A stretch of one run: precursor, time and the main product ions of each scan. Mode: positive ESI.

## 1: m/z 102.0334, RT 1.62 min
79.018 [825] 80.021 [156] 82.897 [65] 84.945 [101] 84.960 [90] 88.024 [999] 88.060 [36] 97.027 [225] 100.038 [36]

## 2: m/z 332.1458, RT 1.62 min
105.031 [991] 124.093 [357] 141.166 [430] 149.060 [999] 149.094 [195] 150.061 [845] 152.123 [97] 179.003 [252] 184.031 [463] 215.070 [430] 222.943 [219] 233.078 [227] 235.082 [341] 237.910 [455] 257.249 [414] 264.076 [349] 266.901 [455] 282.910 [154] 285.051 [292] 286.278 [357] 293.989 [292] 300.043 [41] 303.182 [162] 312.158 [430] 315.123 [300]

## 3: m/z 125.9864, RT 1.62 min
83.952 [317] 84.960 [999] 102.990 [449] 114.021 [383]

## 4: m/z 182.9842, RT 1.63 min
97.970 [808] 113.961 [618] 113.981 [352] 115.985 [243] 123.074 [300] 125.065 [416] 128.939 [237] 131.973 [323] 139.923 [277] 141.958 [999] 141.979 [352] 142.962 [427] 143.993 [139] 159.969 [768] 160.001 [335] 160.976 [358] 161.013 [364] 161.969 [237] 162.004 [219] 163.981 [329] 165.126 [254] 177.980 [243]

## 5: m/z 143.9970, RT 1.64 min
84.961 [877] 97.992 [666] 99.079 [833] 101.074 [522] 103.039 [522] 104.008 [389] 116.963 [566] 125.987 [555] 126.982 [544] 127.108 [555] 133.979 [455] 143.997 [999]

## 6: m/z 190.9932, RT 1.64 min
84.959 [270] 87.041 [204] 88.079 [298] 98.974 [204] 105.965 [298] 108.943 [175] 121.974 [251] 123.037 [194] 125.989 [540] 130.085 [369] 132.003 [189] 139.888 [199] 143.994 [194] 148.998 [204] 149.960 [412] 154.044 [246] 154.936 [289] 154.971 [275] 156.972 [265] 161.061 [194] 162.012 [303] 166.974 [270] 167.020 [270] 167.977 [999] 168.011 [232] 169.946 [208] 169.975 [204] 174.988 [265]

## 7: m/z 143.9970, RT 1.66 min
74.977 [38] 84.051 [328] 84.960 [999] 86.022 [381] 100.073 [359] 104.032 [313] 122.020 [244] 125.988 [747] 129.914 [38] 143.995 [785]

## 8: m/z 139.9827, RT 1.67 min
82.028 [315] 97.065 [364] 97.913 [27] 98.955 [597] 99.028 [348] 102.971 [315] 115.968 [76] 116.967 [212] 121.875 [136] 122.018 [206] 139.981 [999]

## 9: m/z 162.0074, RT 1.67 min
98.088 [421] 105.032 [379] 113.968 [189] 116.154 [105] 125.996 [368] 129.980 [641] 137.984 [683] 138.977 [410] 139.979 [999] 139.999 [473] 142.050 [589] 142.955 [358] 143.993 [505] 144.012 [294] 144.836 [126] 145.001 [558] 146.078 [347]

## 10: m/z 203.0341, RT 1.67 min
97.992 [364] 111.043 [357] 130.091 [228] 143.998 [999] 144.103 [314] 144.999 [421] 148.097 [243] 160.963 [357] 160.983 [471] 162.002 [564] 162.070 [264] 170.982 [392] 172.068 [392] 177.957 [307] 180.023 [521] 184.031 [314]

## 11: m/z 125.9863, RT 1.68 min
84.959 [999] 104.026 [248] 107.008 [344] 108.985 [229] 115.017 [363] 116.002 [344] 125.988 [382]

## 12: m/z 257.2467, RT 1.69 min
84.954 [571] 105.036 [745] 109.099 [745] 117.073 [872] 156.002 [793] 163.152 [935] 173.951 [507] 176.929 [555] 179.925 [999] 181.076 [857] 196.984 [698] 205.100 [698] 215.017 [713] 216.179 [555] 217.054 [761] 223.145 [492] 228.045 [825] 234.019 [619] 234.083 [412] 235.976 [539] 239.150 [840] 239.203 [872] 240.153 [492] 241.144 [476]

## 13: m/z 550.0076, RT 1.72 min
133.972 [302] 228.899 [313] 233.074 [258] 249.044 [214] 250.917 [247] 253.915 [335] 285.065 [241] 332.048 [192] 337.106 [999] 338.102 [478] 342.910 [236] 356.435 [379] 361.868 [225] 365.136 [236] 403.356 [412] 405.487 [241] 423.879 [280] 428.278 [236] 451.000 [340] 451.515 [329] 451.946 [318] 471.473 [307] 472.885 [203] 482.152 [302] 498.764 [209] 519.000 [587] 526.993 [230] 531.017 [340]

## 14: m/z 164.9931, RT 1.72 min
84.959 [676] 98.975 [749] 100.932 [426] 102.952 [999] 106.029 [852] 109.080 [838] 118.941 [588] 122.071 [632] 123.969 [529] 124.082 [529] 125.990 [823] 131.068 [867] 137.092 [397] 137.983 [426] 142.964 [705]

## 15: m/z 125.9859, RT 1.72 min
84.959 [999] 95.860 [84] 102.020 [415] 106.023 [450] 106.979 [63] 106.995 [331] 110.972 [324] 124.034 [310]

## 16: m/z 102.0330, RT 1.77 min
79.018 [738] 84.961 [154] 88.024 [999] 88.103 [76] 89.022 [164] 91.026 [176] 91.063 [50] 97.028 [659] 97.134 [41]

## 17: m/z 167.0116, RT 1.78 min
84.959 [972] 98.954 [463] 102.968 [248] 105.030 [295] 106.035 [329] 116.935 [442] 116.961 [349] 121.972 [389] 124.082 [315] 125.956 [228] 125.986 [999] 126.969 [630] 131.116 [181] 138.991 [288] 139.017 [369] 139.050 [436] 139.981 [422] 141.102 [194] 143.997 [879] 144.961 [342] 145.025 [268] 148.962 [181] 149.964 [650] 155.990 [302] 162.007 [670] 163.028 [389] 164.030 [208] 164.050 [557]

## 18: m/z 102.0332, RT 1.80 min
79.017 [885] 82.024 [53] 82.070 [91] 84.959 [136] 88.004 [141] 88.023 [999] 88.066 [35] 90.868 [116] 92.110 [48] 93.953 [66] 97.029 [598] 100.031 [330]

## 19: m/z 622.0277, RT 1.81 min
106.039 [345] 149.056 [395] 161.069 [288] 204.974 [323] 226.995 [388] 248.915 [323] 268.991 [402] 271.959 [388] 272.826 [417] 308.942 [345] 329.961 [280] 331.784 [381] 331.936 [367] 336.954 [302] 338.945 [345] 342.929 [288] 367.091 [395] 393.971 [331] 414.978 [251] 425.149 [266] 456.990 [288] 464.792 [288] 491.293 [273] 533.425 [295] 550.933 [539] 563.548 [273] 602.012 [388] 622.023 [999]

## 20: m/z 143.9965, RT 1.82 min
84.959 [999] 97.968 [152] 98.953 [177] 102.971 [353] 104.007 [432] 116.974 [305] 118.995 [238] 123.972 [140] 125.094 [384] 125.985 [542] 126.989 [347] 127.032 [97] 140.941 [30] 140.967 [219] 143.994 [256]

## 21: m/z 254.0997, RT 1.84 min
97.063 [655] 99.119 [752] 107.067 [344] 118.945 [451] 133.085 [698] 134.873 [258] 136.960 [698] 154.974 [687] 163.077 [634] 172.091 [677] 173.105 [473] 175.175 [999] 177.988 [473] 182.008 [516] 194.950 [526] 195.094 [129] 211.979 [559] 214.010 [601] 221.006 [129] 231.986 [623] 232.035 [451] 236.948 [354] 237.129 [451] 238.051 [709] 239.146 [591] 239.206 [838] 241.058 [344] 254.102 [591]

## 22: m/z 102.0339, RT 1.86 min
79.018 [396] 80.032 [56] 83.927 [112] 84.960 [280] 87.999 [104] 88.023 [999] 90.913 [25] 91.027 [102] 91.978 [48] 97.031 [206] 100.050 [35] 100.107 [16]

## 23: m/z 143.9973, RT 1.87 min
84.044 [368] 84.960 [80] 86.068 [416] 97.104 [456] 99.046 [567] 102.972 [160] 106.008 [40] 117.967 [280] 120.990 [352] 121.965 [312] 122.022 [431] 124.009 [416] 125.059 [336] 125.991 [999] 126.953 [464] 127.041 [408] 134.076 [208] 141.050 [639] 143.999 [336]

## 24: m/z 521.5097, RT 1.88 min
207.003 [522] 221.047 [180] 229.913 [309] 233.075 [277] 304.957 [219] 337.103 [168] 346.902 [206] 358.943 [239] 390.727 [174] 395.813 [264] 404.027 [219] 408.423 [187] 426.400 [200] 435.040 [303] 438.926 [251] 447.355 [400] 451.485 [277] 483.065 [361] 483.166 [219] 492.559 [316] 498.499 [999] 499.000 [354] 499.502 [412] 503.281 [161] 508.002 [374] 510.003 [670] 512.534 [335] 513.263 [400]

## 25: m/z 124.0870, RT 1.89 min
84.963 [566] 91.029 [597] 100.034 [505] 114.040 [670] 124.087 [999]

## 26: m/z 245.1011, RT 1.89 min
128.110 [295] 143.995 [360] 157.985 [336] 168.862 [319] 172.099 [925] 186.114 [516] 187.010 [319] 204.927 [360] 207.138 [442] 208.987 [336] 210.152 [778] 218.897 [459] 220.938 [303] 226.110 [303] 227.211 [450] 235.055 [442] 245.104 [999]

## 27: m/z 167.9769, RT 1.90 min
78.890 [210] 84.959 [515] 98.951 [363] 105.959 [237] 120.082 [247] 121.972 [200] 122.020 [294] 125.079 [305] 125.987 [558] 126.949 [263] 128.017 [458] 138.067 [252] 139.050 [258] 139.980 [158] 141.052 [237] 143.997 [594] 144.022 [84] 144.960 [210] 145.061 [384] 146.035 [373] 148.060 [231] 149.963 [431] 151.106 [321] 162.004 [284] 167.977 [999]

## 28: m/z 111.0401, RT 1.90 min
74.972 [352] 78.874 [431] 79.020 [999] 88.024 [848] 96.014 [417] 97.027 [791] 99.008 [417] 100.038 [589] 100.103 [115]

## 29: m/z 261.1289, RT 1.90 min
86.097 [164] 130.086 [141] 131.891 [69] 143.991 [94] 152.037 [146] 162.004 [121] 173.047 [79] 173.987 [119] 180.015 [174] 181.092 [94] 186.119 [109] 191.110 [119] 192.018 [136] 199.919 [141] 203.032 [136] 215.017 [104] 216.012 [89] 217.080 [154] 220.017 [119] 220.052 [149] 221.017 [99] 222.946 [79] 239.142 [134] 240.154 [144] 240.962 [146] 242.994 [82] 245.109 [126] 261.128 [999]

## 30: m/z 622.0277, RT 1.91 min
229.962 [213] 247.937 [207] 250.055 [255] 254.923 [186] 265.150 [287] 266.080 [191] 275.915 [133] 283.881 [313] 289.946 [324] 304.981 [276] 323.217 [239] 332.933 [213] 338.115 [271] 393.956 [234] 404.986 [154] 434.066 [122] 454.795 [165] 455.979 [340] 486.120 [239] 488.885 [239] 496.250 [181] 501.988 [207] 518.782 [330] 522.997 [276] 535.231 [234] 541.028 [260] 579.058 [255] 622.026 [999]

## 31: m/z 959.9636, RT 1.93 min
371.960 [124] 415.922 [185] 419.807 [128] 441.261 [217] 442.478 [261] 466.830 [152] 569.904 [140] 598.101 [180] 613.165 [116] 618.252 [213] 635.114 [169] 638.641 [132] 658.004 [177] 662.730 [120] 687.040 [132] 719.101 [116] 725.990 [165] 755.724 [160] 763.429 [173] 767.152 [140] 824.047 [140] 832.957 [132] 845.594 [189] 897.915 [169] 922.012 [120] 940.978 [197] 957.975 [177] 959.954 [999]

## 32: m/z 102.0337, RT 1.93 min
79.014 [488] 84.956 [368] 88.025 [999] 89.031 [240] 97.030 [623] 100.022 [346]

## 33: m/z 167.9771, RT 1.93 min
84.961 [687] 87.124 [90] 98.955 [215] 105.975 [222] 112.972 [160] 116.972 [108] 121.967 [149] 125.087 [142] 125.986 [354] 126.964 [194] 128.031 [121] 139.985 [149] 140.050 [180] 143.999 [326] 146.030 [111] 148.060 [135] 148.984 [170] 149.025 [149] 149.968 [302] 165.006 [55] 167.980 [999]

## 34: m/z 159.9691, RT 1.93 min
97.034 [489] 97.067 [683] 97.970 [510] 97.996 [500] 100.930 [418] 113.963 [999] 114.966 [683] 128.049 [550] 131.973 [408] 135.942 [714] 139.055 [347] 140.965 [520] 141.090 [438] 141.957 [367] 141.989 [530] 142.962 [571] 143.107 [734] 146.925 [428] 153.985 [357] 159.966 [999]

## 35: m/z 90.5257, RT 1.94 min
79.016 [934] 88.023 [999] 88.522 [560] 88.535 [154] 88.851 [122]

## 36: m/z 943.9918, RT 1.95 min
269.183 [109] 466.118 [136] 582.825 [115] 625.968 [178] 630.672 [136] 636.438 [136] 640.975 [127] 647.920 [160] 650.818 [103] 693.649 [163] 724.903 [69] 731.948 [121] 732.330 [91] 774.013 [81] 778.461 [121] 807.297 [100] 823.790 [78] 832.315 [118] 843.959 [172] 857.365 [72] 879.423 [97] 902.019 [100] 903.004 [91] 906.203 [193] 922.018 [100] 926.769 [75] 940.981 [142] 943.991 [999]

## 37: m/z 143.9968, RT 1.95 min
84.047 [553] 84.959 [999] 90.966 [330] 97.990 [526] 98.957 [464] 125.988 [598] 126.951 [375]

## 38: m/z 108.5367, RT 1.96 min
87.005 [708] 92.949 [555] 95.029 [153] 97.022 [513] 97.988 [666] 98.016 [999] 106.014 [902] 106.033 [736]

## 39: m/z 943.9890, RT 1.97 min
83.940 [9] 179.014 [90] 283.131 [92] 370.887 [64] 392.848 [80] 433.048 [64] 442.378 [101] 470.782 [62] 471.836 [82] 523.762 [64] 537.653 [71] 639.134 [59] 657.535 [66] 686.431 [80] 705.512 [64] 713.578 [51] 740.802 [101] 757.798 [89] 766.393 [9] 791.132 [94] 830.887 [140] 873.144 [66] 881.447 [27] 922.018 [66] 923.027 [57] 940.965 [98] 943.991 [999]

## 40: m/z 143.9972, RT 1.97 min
83.943 [382] 84.959 [773] 103.051 [469] 122.023 [608] 125.028 [209] 125.986 [999] 126.117 [130] 126.953 [374] 141.901 [321] 141.970 [122] 143.998 [712]

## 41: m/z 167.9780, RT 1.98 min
84.960 [583] 91.058 [397] 98.957 [182] 102.971 [224] 116.967 [201] 121.974 [318] 125.984 [290] 126.012 [191] 126.951 [168] 128.019 [546] 133.111 [205] 133.984 [271] 139.987 [215] 141.979 [140] 143.998 [149] 144.923 [275] 144.962 [238] 145.958 [187] 146.040 [238] 148.048 [191] 149.969 [252] 150.963 [163] 153.010 [247] 155.980 [219] 162.007 [182] 163.986 [318] 165.045 [224] 167.979 [999]

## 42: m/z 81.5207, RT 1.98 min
79.000 [295] 79.018 [999]

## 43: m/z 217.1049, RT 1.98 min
87.041 [135] 125.985 [104] 126.992 [110] 147.988 [210] 158.080 [126] 170.982 [97] 175.936 [116] 189.925 [182] 192.945 [179] 193.000 [173] 194.947 [107] 195.047 [166] 197.004 [126] 202.240 [182] 204.056 [179] 204.076 [60] 217.106 [999]

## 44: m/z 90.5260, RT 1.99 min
76.510 [161] 76.523 [33] 79.017 [897] 79.524 [211] 80.468 [72] 81.520 [44] 83.669 [31] 88.023 [999] 88.085 [31] 88.430 [28] 90.523 [100]

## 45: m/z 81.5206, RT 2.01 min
79.018 [999]

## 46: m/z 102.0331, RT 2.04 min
76.878 [84] 79.017 [702] 79.051 [38] 80.033 [116] 81.885 [62] 84.958 [246] 87.896 [59] 87.952 [119] 88.022 [999] 89.030 [221] 91.025 [138] 97.031 [656] 100.031 [146]

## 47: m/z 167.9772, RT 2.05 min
84.961 [427] 105.969 [141] 121.970 [252] 125.965 [235] 125.988 [295] 126.959 [205] 127.943 [209] 127.993 [188] 128.014 [158] 139.987 [166] 143.999 [341] 144.963 [324] 146.004 [192] 146.032 [188] 149.939 [248] 149.967 [431] 151.031 [226] 151.097 [175] 151.129 [243] 151.969 [316] 158.038 [265] 162.010 [235] 167.975 [999]

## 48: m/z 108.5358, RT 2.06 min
87.002 [732] 97.027 [774] 98.014 [915] 104.020 [788] 106.034 [999]

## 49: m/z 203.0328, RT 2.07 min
84.957 [581] 87.045 [411] 96.961 [268] 97.990 [294] 116.000 [202] 123.044 [242] 130.091 [215] 139.985 [281] 142.053 [307] 143.996 [999] 144.105 [340] 145.930 [405] 148.089 [215] 151.029 [353] 156.002 [85] 162.007 [300] 162.977 [281] 163.013 [392] 168.971 [353] 179.104 [464] 179.994 [307] 180.022 [255] 190.097 [229] 199.130 [78] 200.130 [372] 203.033 [424]

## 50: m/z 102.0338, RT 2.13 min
77.906 [103] 78.945 [63] 79.018 [984] 79.069 [29] 79.092 [41] 79.966 [35] 82.022 [88] 84.960 [205] 87.967 [76] 88.023 [999] 90.079 [89] 94.952 [38] 97.029 [327] 98.959 [35] 99.024 [63] 99.932 [21] 100.034 [98] 100.125 [25]

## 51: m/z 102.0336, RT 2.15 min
75.014 [144] 79.017 [440] 82.022 [47] 84.961 [215] 88.023 [999] 88.092 [41] 89.024 [81] 90.028 [41] 91.029 [146] 94.948 [195] 97.028 [267] 97.048 [67] 98.029 [107] 100.032 [67]

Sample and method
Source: Homo sapiens
Mass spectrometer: maXis (Bruker Daltonics maXis series)
Preparation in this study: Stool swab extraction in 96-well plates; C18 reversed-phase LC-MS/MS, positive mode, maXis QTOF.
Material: human stool
Project: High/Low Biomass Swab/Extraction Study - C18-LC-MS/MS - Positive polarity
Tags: HighBiomass, LowBiomass
MassIVE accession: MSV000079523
